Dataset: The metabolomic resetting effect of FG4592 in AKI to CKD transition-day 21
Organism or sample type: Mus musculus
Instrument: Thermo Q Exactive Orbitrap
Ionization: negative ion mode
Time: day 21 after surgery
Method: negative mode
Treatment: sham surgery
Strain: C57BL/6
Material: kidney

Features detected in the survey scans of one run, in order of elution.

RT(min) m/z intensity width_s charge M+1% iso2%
4.12 87.007 4.6e5 6 - - -
4.12 151.025 2.7e5 2 - - -
4.12 166.050 1.6e5 16 1 12 -
4.12 145.049 1.4e5 9 - - -
4.12 219.077 6.3e4 8 - - -
4.12 313.932 5.0e4 58 - - -
4.14 112.984 4.1e5 17 1 3 -
4.14 89.020 2.7e4 9 - - -
4.17 151.025 2.8e5 7 - - -
4.18 202.108 7.0e4 9 - - -
4.18 124.039 2.7e5 3 - - -
4.18 137.023 2.4e5 9 - - -
4.18 292.141 2.3e5 7 - - -
4.18 131.070 9.2e4 98 - - -
4.19 118.050 2.1e5 6 - - -
4.21 116.034 1.9e5 4 - - -
4.21 326.111 3.0e4 19 - - -
4.21 293.144 2.6e4 8 - - -
4.23 87.007 4.8e5 7 - - -
4.23 131.034 2.1e5 6 - - -
4.26 143.914 2.4e5 6 - - -
4.26 242.944 3.0e4 82 - - -
4.26 124.039 2.8e5 4 - - -
4.26 147.029 1.3e5 19 - - -
4.26 201.124 2.8e4 16 - - -
4.27 116.070 5.0e5 43 - - -
4.27 137.023 2.4e5 4 - - -
4.27 129.018 1.4e5 3 1 11 -
4.27 162.041 9.8e4 6 - - -
4.27 151.025 2.8e5 4 - - -
4.28 116.034 2.0e5 4 - - -
4.29 118.050 2.1e5 2 - - -
4.29 87.007 4.7e5 5 - - -
4.29 288.937 3.3e4 65 - - -
4.30 173.986 6.3e4 13 - - -
4.31 137.023 2.4e5 2 - - -
4.31 136.890 1.7e5 6 - - -
4.31 118.050 2.1e5 1 - - -
4.31 131.034 2.0e5 3 - - -
4.31 116.034 1.9e5 3 - - -
4.31 247.963 4.0e4 80 - - -
4.31 237.871 3.0e4 68 - - -
4.34 124.039 2.8e5 5 - - -
4.35 118.050 2.2e5 4 - - -
4.35 131.034 2.1e5 3 - - -
4.37 122.023 4.7e5 37 - - -
4.37 116.034 1.8e5 2 1 8 -
4.38 158.081 3.3e5 8 - - -
4.38 129.054 2.2e5 7 - - -
4.38 210.023 3.1e4 26 - - -
4.38 351.870 2.8e4 69 - - -
4.39 87.007 4.5e5 4 - - -
4.39 124.039 3.0e5 5 - - -
4.39 137.023 2.5e5 5 - - -
4.39 262.130 2.4e5 7 1 10 -
4.39 279.996 4.3e4 13 - - -
4.41 137.023 2.3e5 3 - - -
4.43 118.050 2.0e5 3 - - -
4.44 124.039 2.8e5 4 - - -
4.44 138.055 1.4e5 17 1 9 -
4.44 146.960 1.3e5 72 - - -
4.44 360.072 8.8e4 38 1 13 -
4.45 129.018 1.6e5 3 - - -
4.46 87.007 4.4e5 4 - - -
4.46 122.023 4.3e5 4 - - -
4.47 156.066 2.3e5 29 - - -
4.49 151.025 2.9e5 17 - - -
4.49 118.050 2.3e5 2 - - -
4.49 215.032 6.2e4 85 - - -
4.49 129.018 1.6e5 14 - - -
4.51 87.007 4.5e5 2 - - -
4.51 124.039 2.8e5 3 - - -
4.51 116.034 2.0e5 4 - - -
4.52 118.050 2.5e5 4 - - -
4.52 136.890 1.8e5 17 - - -
4.52 145.050 1.5e5 21 - - -
4.55 131.034 1.9e5 4 - - -
4.56 116.034 1.8e5 3 - - -
4.57 137.023 2.4e5 8 - - -
4.58 156.066 2.6e5 6 - - -
4.58 87.007 4.6e5 5 - - -
4.60 122.023 4.4e5 17 - - -
4.60 121.028 3.1e5 47 - - -
4.60 131.034 2.0e5 2 - - -
4.60 217.030 2.6e4 65 - - -
4.61 235.954 8.3e4 85 - - -
4.62 158.978 3.1e5 11 - - -
4.62 218.997 4.0e4 27 - - -
4.63 87.007 4.8e5 5 - - -
4.63 142.050 2.6e5 57 - - -
4.63 137.023 2.5e5 12 - - -
4.64 124.039 3.1e5 8 - - -
4.64 118.050 2.0e5 5 - - -
4.64 145.050 1.4e5 7 1 8 -
4.66 118.050 2.1e5 2 - - -
4.67 156.066 3.1e5 6 - - -
4.67 151.025 2.6e5 2 - - -
4.67 131.034 2.0e5 3 - - -
4.69 87.007 4.4e5 3 - - -
4.69 118.050 2.1e5 2 - - -
4.70 158.978 2.8e5 2 1 4 -
4.70 131.034 2.0e5 5 - - -
4.70 116.034 1.9e5 9 1 6 -
4.70 125.034 2.0e5 64 - - -
4.71 124.039 2.7e5 5 - - -
4.73 119.035 5.8e4 4 - - -
4.73 151.025 2.6e5 4 - - -
4.75 118.050 1.9e5 3 - - -
4.77 87.007 4.4e5 4 - - -
4.77 164.926 2.8e4 81 - - -
4.77 151.025 2.9e5 3 - - -
4.78 121.028 3.0e5 2 - - -
4.78 118.050 2.1e5 2 - - -
4.80 158.081 3.7e5 21 - - -
4.82 263.044 2.4e5 4 1 10 31
4.83 227.067 1.6e5 5 - - -
4.83 273.073 1.2e5 5 1 14 -
4.84 151.025 2.7e5 4 - - -
4.84 116.034 2.0e5 3 - - -
4.84 290.064 1.1e5 4 - - -
4.84 437.087 4.0e4 4 - - -
4.84 137.023 2.6e5 4 - - -
4.84 337.090 3.0e4 20 - - -
4.84 155.009 2.7e4 19 - - -
4.85 208.061 2.6e4 9 - - -
4.86 151.025 3.0e5 5 - - -
4.86 273.892 1.7e5 86 - - -
4.86 145.050 1.4e5 26 - - -
4.87 222.077 6.4e4 6 - - -
4.89 118.050 2.1e5 6 - - -
4.91 87.007 4.5e5 7 - - -
4.91 137.023 2.4e5 8 - - -
4.91 177.902 7.1e4 70 - - -
4.91 213.879 6.0e4 51 - - -
4.92 187.905 2.8e4 44 - - -
4.92 255.881 5.7e4 82 - - -
4.93 131.034 2.0e5 8 - - -
4.93 215.936 2.7e4 53 - - -
4.95 190.054 1.3e5 5 - - -
4.96 151.025 2.9e5 3 - - -
4.96 118.050 1.9e5 3 - - -
4.96 251.079 6.8e4 11 - - -
4.96 150.041 2.6e4 6 - - -
4.97 269.067 3.2e4 12 - - -
4.98 87.007 4.2e5 5 - - -
4.98 325.108 1.1e5 6 1 14 -
4.98 195.913 3.0e4 24 - - -
4.99 190.054 1.4e5 3 - - -
4.99 179.034 4.4e4 15 - - -
5.00 151.025 2.9e5 12 - - -
5.02 131.034 2.1e5 6 - - -
5.02 99.924 3.8e4 96 - - -
5.03 156.066 5.4e5 8 - - -
5.03 237.092 6.8e4 7 - - -
5.04 188.092 4.9e5 13 1 11 -
5.04 116.034 2.1e5 9 - - -
5.04 274.892 3.9e4 24 - - -
5.04 203.001 3.1e4 4 - - -
5.05 87.007 4.4e5 4 - - -
5.05 137.023 2.5e5 4 - - -
5.07 188.002 1.4e5 4 - - -
5.07 141.055 2.6e4 23 - - -
5.08 305.838 2.8e4 13 - - -
5.08 279.039 2.8e4 7 - - -
5.09 118.903 4.6e5 2 - - -
5.09 124.039 3.0e5 23 - - -
5.09 349.997 4.3e4 5 - - -
5.09 226.909 3.0e4 6 - - -
5.09 393.986 2.7e4 5 - - -
5.10 162.893 4.7e5 3 - - -
5.10 330.070 4.2e5 4 1 12 -
5.10 303.051 3.3e5 4 1 10 39
5.10 224.912 3.0e5 6 - - -
5.10 120.900 1.8e5 3 - - -
5.10 335.062 1.5e5 4 1 13 -
5.10 397.032 7.8e4 4 - - -
5.10 366.999 7.1e4 3 - - -
5.10 571.132 4.9e4 2 - - -
5.10 385.010 4.0e4 3 - - -
5.10 415.005 3.9e4 5 - - -
5.10 381.055 3.5e4 5 - - -
5.10 363.120 3.4e4 4 - - -
5.10 433.122 3.2e4 3 - - -
5.10 161.035 3.1e4 87 - - -
5.11 535.155 4.9e5 3 1 24 -
5.11 116.070 4.8e5 18 - - -
5.11 268.071 2.0e5 4 - - -
5.11 430.975 1.3e5 3 - - -
5.11 557.137 9.3e4 4 - - -
5.11 351.035 6.4e4 4 - - -
5.11 432.972 5.3e4 3 - - -
5.11 266.090 4.5e4 9 - - -
5.11 619.108 4.3e4 4 - - -
5.11 155.027 2.8e4 3 - - -
5.11 490.997 2.8e4 3 - - -
5.11 488.999 2.7e4 2 - - -
5.12 87.007 4.8e5 7 - - -
5.12 428.978 1.2e5 3 1 13 -
5.12 365.051 3.3e4 3 - - -
5.13 157.069 6.3e4 12 - - -
5.13 303.841 2.7e4 13 - - -
5.14 411.062 3.7e4 3 - - -
5.16 252.088 1.6e5 13 - - -
5.16 293.115 9.2e4 5 1 17 -
5.16 177.030 2.7e4 5 - - -
5.16 118.050 1.9e5 1 - - -
5.17 383.115 4.5e5 6 1 15 5
5.17 173.957 6.8e4 17 - - -
5.17 116.034 2.0e5 4 - - -
5.17 232.924 2.8e4 22 - - -
5.18 118.050 2.0e5 3 - - -
5.18 210.023 7.5e4 6 - - -
5.18 218.963 3.2e4 22 - - -
5.19 122.023 4.7e5 37 - - -
5.19 150.041 4.1e4 6 - - -
5.19 338.856 4.4e4 15 - - -
5.19 138.030 3.9e4 48 - - -
5.20 420.980 4.6e4 7 - - -
5.20 293.055 3.3e4 7 - - -
5.21 418.983 4.8e4 7 - - -
5.21 87.007 4.6e5 3 - - -
5.21 91.002 1.6e5 110 - - -
5.22 125.034 2.7e5 34 - - -
5.22 116.034 2.1e5 6 - - -
5.22 365.136 5.9e4 3 - - -
5.22 153.041 3.3e4 8 - - -
5.24 255.135 3.5e4 4 - - -
5.24 87.007 4.4e5 3 - - -
5.24 124.039 3.1e5 5 - - -
5.24 336.860 1.2e5 15 - - -
5.25 344.077 6.0e4 7 - - -
5.26 153.041 6.5e4 2 - - -
5.26 119.906 4.3e4 12 - - -
5.26 234.077 3.6e4 9 - - -
5.27 164.057 1.1e5 11 - - -
5.27 125.046 7.5e4 5 - - -
5.28 154.946 1.2e5 17 - - -
5.28 334.863 1.0e5 15 - - -
5.28 260.822 6.1e4 11 - - -
5.28 262.820 5.1e4 10 - - -
5.28 88.987 3.2e4 9 - - -
5.28 224.056 2.7e4 4 - - -
5.28 190.036 2.6e4 19 - - -
5.29 360.072 4.9e5 3 1 11 -
5.29 170.081 1.1e5 6 - - -
5.29 237.091 7.8e4 4 - - -
5.31 166.887 8.9e4 13 - - -
5.31 448.967 8.6e4 5 - - -
5.31 324.799 6.7e4 7 - - -
5.31 326.796 5.6e4 7 - - -
5.31 328.793 2.9e4 5 - - -
5.32 444.973 3.3e5 5 1 11 92
5.32 251.079 1.9e5 4 1 9 -
5.32 122.897 1.2e5 13 - - -
5.32 322.801 3.6e4 7 - - -
5.33 269.078 4.4e4 4 - - -
5.33 315.084 3.6e4 3 - - -
5.33 430.983 3.1e4 3 - - -
5.33 432.979 2.7e4 2 - - -
5.34 222.897 5.0e5 13 1 3 92
5.34 226.891 1.5e5 14 - - -
5.34 335.066 7.4e4 4 - - -
5.34 109.003 3.7e4 26 - - -
5.35 211.082 2.7e4 4 - - -
5.36 297.119 6.1e4 5 - - -
5.36 383.967 5.0e4 5 - - -
5.36 381.970 4.7e4 3 - - -
5.36 408.153 3.2e4 4 - - -
5.36 349.998 2.7e4 2 - - -
5.37 147.044 3.5e5 3 - - -
5.37 124.039 3.2e5 8 - - -
5.37 131.034 2.0e5 16 - - -
5.37 150.041 4.1e4 22 - - -
5.38 87.007 4.7e5 9 - - -
5.38 266.090 6.7e4 5 - - -
5.40 257.078 3.5e5 5 1 10 -
5.40 137.023 2.9e5 17 - - -
5.40 127.014 1.5e5 163 - - -
5.40 303.084 1.3e5 4 - - -
5.40 90.026 1.3e5 278 - - -
5.40 198.077 3.8e4 14 - - -
5.40 139.039 3.6e4 19 - - -
5.40 188.038 3.0e4 3 - - -
5.41 293.055 5.3e5 3 1 11 37
5.41 320.074 3.3e5 3 - - -
5.41 146.960 1.2e5 91 - - -
5.41 126.030 1.0e5 12 - - -
5.41 222.077 7.2e4 4 - - -
5.41 422.158 6.4e4 3 - - -
5.41 192.911 5.9e4 8 - - -
5.41 161.081 5.2e4 9 - - -
5.41 220.082 2.7e4 14 - - -
5.41 202.108 2.7e4 8 - - -
5.41 251.104 2.6e4 6 - - -
5.42 255.881 5.0e4 26 - - -
5.42 181.036 4.8e4 5 - - -
5.42 343.995 3.7e4 7 - - -
5.42 196.903 3.2e4 25 - - -
5.44 208.934 3.0e5 7 - - -
5.44 210.022 2.3e5 4 - - -
5.44 193.061 1.4e5 6 - - -
5.44 263.023 1.3e5 6 - - -
5.44 253.032 8.6e4 5 - - -
5.44 344.077 6.8e4 3 - - -
5.44 341.085 5.8e4 7 - - -
5.44 447.224 5.7e4 4 - - -
5.44 259.130 3.5e4 6 - - -
5.44 421.048 3.4e4 7 - - -
5.44 313.998 3.2e4 9 - - -
5.44 248.033 3.1e4 6 - - -
5.44 196.061 3.0e4 7 - - -
5.45 134.893 5.5e5 60 - - -
5.45 122.023 5.3e5 6 - - -
5.45 115.919 4.8e5 7 - - -
5.45 87.007 4.7e5 5 - - -
5.45 337.070 4.3e5 7 1 15 33
5.45 232.028 3.9e5 5 1 10 -
5.45 274.094 3.4e5 10 1 11 -
5.45 142.050 2.8e5 66 - - -
5.45 246.994 2.5e5 7 - - -
5.45 232.059 2.4e5 6 1 14 -
5.45 294.030 2.2e5 7 1 11 -
5.45 195.050 2.0e5 9 1 14 -
5.45 215.032 2.0e5 7 - - -
5.45 308.099 1.7e5 8 1 18 -
5.45 133.013 1.6e5 8 - - -
5.45 364.089 1.5e5 7 - - -
5.45 195.905 1.5e5 8 - - -
5.45 210.931 1.3e5 8 - - -
5.45 338.038 1.1e5 5 - - -
5.45 231.931 1.1e5 8 - - -
5.45 431.076 1.1e5 7 1 25 35
5.45 411.110 9.7e4 4 - - -
5.45 278.052 9.1e4 8 - - -
5.45 210.077 8.3e4 8 - - -
5.45 344.136 7.2e4 4 - - -
5.45 269.015 7.0e4 7 - - -
5.45 171.065 6.2e4 9 - - -
5.45 232.119 5.8e4 9 - - -
5.45 217.029 5.7e4 7 - - -
5.45 180.033 5.5e4 5 - - -
5.45 172.061 5.4e4 12 - - -
5.45 377.086 5.4e4 6 - - -
5.45 365.002 5.3e4 7 - - -
5.45 413.104 5.2e4 5 - - -
5.45 132.922 4.9e4 5 - - -
5.45 188.056 4.8e4 5 - - -
5.45 116.919 4.6e4 7 - - -
5.45 229.119 4.5e4 4 - - -
5.45 187.941 4.3e4 9 - - -
5.45 100.932 4.1e4 7 - - -
5.45 145.013 3.9e4 5 - - -
5.45 175.060 3.8e4 10 - - -
5.45 153.867 3.6e4 9 - - -
5.45 289.051 3.6e4 4 - - -
5.45 286.913 3.5e4 7 - - -
5.45 154.061 3.4e4 10 - - -
5.45 213.124 3.3e4 6 - - -
5.45 191.019 3.1e4 8 - - -
5.45 226.018 3.0e4 4 - - -
5.45 319.016 3.0e4 6 - - -
5.45 246.135 3.0e4 4 - - -
5.45 124.006 2.9e4 5 - - -
5.45 201.076 2.8e4 7 - - -
5.45 159.077 2.8e4 8 - - -
5.45 182.081 2.6e4 7 - - -
5.47 174.022 2.8e5 8 - - -
5.47 218.103 1.6e5 11 - - -
5.47 234.076 1.5e5 4 1 17 -
5.47 263.997 1.1e5 7 - - -
5.47 175.024 1.0e5 8 - - -
5.47 312.003 9.9e4 9 - - -
5.47 119.034 9.5e4 62 - - -
5.47 466.172 4.7e4 4 - - -
5.47 394.063 4.4e4 4 - - -
5.47 397.126 4.0e4 5 - - -
5.47 242.052 3.9e4 6 - - -
5.47 132.029 3.7e4 15 - - -
5.47 279.039 3.7e4 5 - - -
5.47 189.076 3.3e4 8 - - -
5.47 349.151 2.9e4 4 - - -
5.47 162.055 2.9e4 7 - - -
5.47 290.985 2.7e4 6 - - -
5.47 423.044 2.7e4 7 - - -
5.47 206.049 2.6e4 15 - - -
5.47 243.044 2.6e4 4 - - -
5.48 151.025 3.4e5 83 - - -
5.48 118.050 2.1e5 34 - - -
5.48 319.045 8.1e4 2 - - -
5.48 256.042 5.4e4 3 - - -
5.48 441.138 5.0e4 2 - - -
5.48 206.996 4.8e4 5 - - -
5.48 82.953 4.2e4 7 - - -
5.48 236.060 3.7e4 8 - - -
5.48 346.064 8.7e4 3 - - -
5.48 235.954 8.1e4 8 - - -
5.48 284.066 6.9e4 3 - - -
5.48 319.991 5.0e4 6 - - -
5.48 394.031 4.0e4 5 - - -
5.48 309.065 3.3e4 2 - - -
